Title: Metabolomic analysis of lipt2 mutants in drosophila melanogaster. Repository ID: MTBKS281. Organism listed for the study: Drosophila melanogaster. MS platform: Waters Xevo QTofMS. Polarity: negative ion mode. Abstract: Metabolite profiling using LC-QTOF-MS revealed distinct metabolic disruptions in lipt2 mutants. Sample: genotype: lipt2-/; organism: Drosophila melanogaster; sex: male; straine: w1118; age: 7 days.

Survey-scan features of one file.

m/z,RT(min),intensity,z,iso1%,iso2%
204.031,8.70,2.3e1,-,-,-
157.999,8.70,2.2e1,-,-,-
248.022,8.70,1.2e1,-,-,-
133.010,8.70,7.1e0,-,-,-
117.018,8.70,6.1e0,-,-,-
360.958,8.70,3.0e0,-,-,-
280.131,8.71,1.1e1,-,-,-
85.033,8.71,1.1e1,-,-,-
92.931,8.71,1.0e1,-,-,-
136.894,8.71,4.1e0,-,-,-
161.080,8.72,1.2e1,-,-,-
816.004,8.72,9.1e0,-,-,-
74.944,8.72,7.1e0,-,-,-
129.017,8.76,2.7e1,-,-,-
148.954,8.76,6.1e0,-,-,-
194.096,8.76,4.1e0,-,-,-
200.095,8.77,1.3e1,-,-,-
85.027,8.77,9.7e0,-,-,-
96.961,8.77,9.5e0,-,-,-
212.088,8.77,6.1e0,-,-,-
223.021,8.77,5.1e0,-,-,-
114.057,8.77,3.0e0,-,-,-
173.006,8.78,2.0e1,-,-,-
102.956,8.78,1.0e1,-,-,-
254.971,8.78,9.1e0,-,-,-
118.971,8.78,9.1e0,-,-,-
91.004,8.78,3.0e0,-,-,-
337.967,8.78,3.0e0,-,-,-
87.008,8.79,9.1e0,-,-,-
143.976,8.79,8.1e0,-,-,-
134.945,8.83,1.9e1,-,-,-
203.045,8.83,1.3e1,-,-,-
85.032,8.83,6.1e0,-,-,-
134.887,8.83,6.1e0,-,-,-
159.987,8.83,4.1e0,-,-,-
338.934,8.84,7.1e0,-,-,-
183.046,8.85,2.7e1,-,-,-
112.900,8.85,5.1e0,-,-,-
142.016,8.86,1.6e1,-,-,-
248.044,8.86,1.4e1,-,-,-
171.032,8.86,1.4e1,-,-,-
99.042,8.86,6.1e0,-,-,-
61.021,8.86,4.1e0,-,-,-
195.037,8.87,1.9e1,-,-,-
219.045,8.87,9.9e0,-,-,-
133.014,8.87,6.1e0,-,-,-
103.038,8.87,5.0e0,-,-,-
114.020,8.87,4.1e0,-,-,-
87.044,8.89,1.4e1,-,-,-
71.052,8.89,8.1e0,-,-,-
94.926,8.89,6.1e0,-,-,-
108.907,8.90,2.2e1,-,-,-
110.903,8.90,1.5e1,-,-,-
202.988,8.90,1.3e1,-,-,-
92.930,8.90,7.5e0,-,-,-
170.832,8.90,6.1e0,-,-,-
102.959,8.91,1.4e1,-,-,-
280.134,8.91,9.8e0,-,-,-
100.937,8.91,7.2e0,-,-,-
147.059,8.91,5.1e0,-,-,-
73.030,8.91,3.0e0,-,-,-
337.980,8.91,2.0e0,-,-,-
143.029,8.93,2.1e1,-,-,-
60.018,8.93,1.0e1,-,-,-
254.965,8.93,9.1e0,-,-,-
223.022,8.93,5.1e0,-,-,-
118.931,8.94,2.4e1,-,-,-
116.970,8.94,1.9e1,-,-,-
434.946,8.94,5.1e0,-,-,-
156.100,8.94,3.0e0,-,-,-
239.998,8.94,2.0e0,-,-,-
161.078,8.96,6.1e0,-,-,-
104.957,8.96,5.1e0,-,-,-
181.070,8.98,2.3e1,-,-,-
195.811,8.98,7.4e0,-,-,-
219.042,8.98,6.1e0,-,-,-
96.964,8.99,1.1e1,-,-,-
158.324,8.99,3.0e0,-,-,-
157.991,9.00,2.6e1,-,-,-
197.804,9.00,1.3e1,-,-,-
185.046,9.00,4.1e0,-,-,-
157.996,9.01,2.0e1,-,-,-
101.023,9.01,6.6e0,-,-,-
110.899,9.04,2.0e1,-,-,-
202.984,9.04,1.3e1,-,-,-
120.928,9.04,1.2e1,-,-,-
142.020,9.05,1.8e1,-,-,-
94.926,9.05,8.4e0,-,-,-
352.944,9.05,8.1e0,-,-,-
114.058,9.06,5.1e0,-,-,-
172.819,9.07,3.0e0,-,-,-
99.004,9.08,4.1e0,-,-,-
171.059,9.10,8.1e0,-,-,-
192.959,9.10,4.1e0,-,-,-
83.055,9.10,2.0e0,-,-,-
100.934,9.11,1.2e1,-,-,-
117.018,9.12,9.9e0,-,-,-
103.043,9.12,5.1e0,-,-,-
158.612,9.12,2.0e0,-,-,-
89.026,9.13,1.5e1,-,-,-
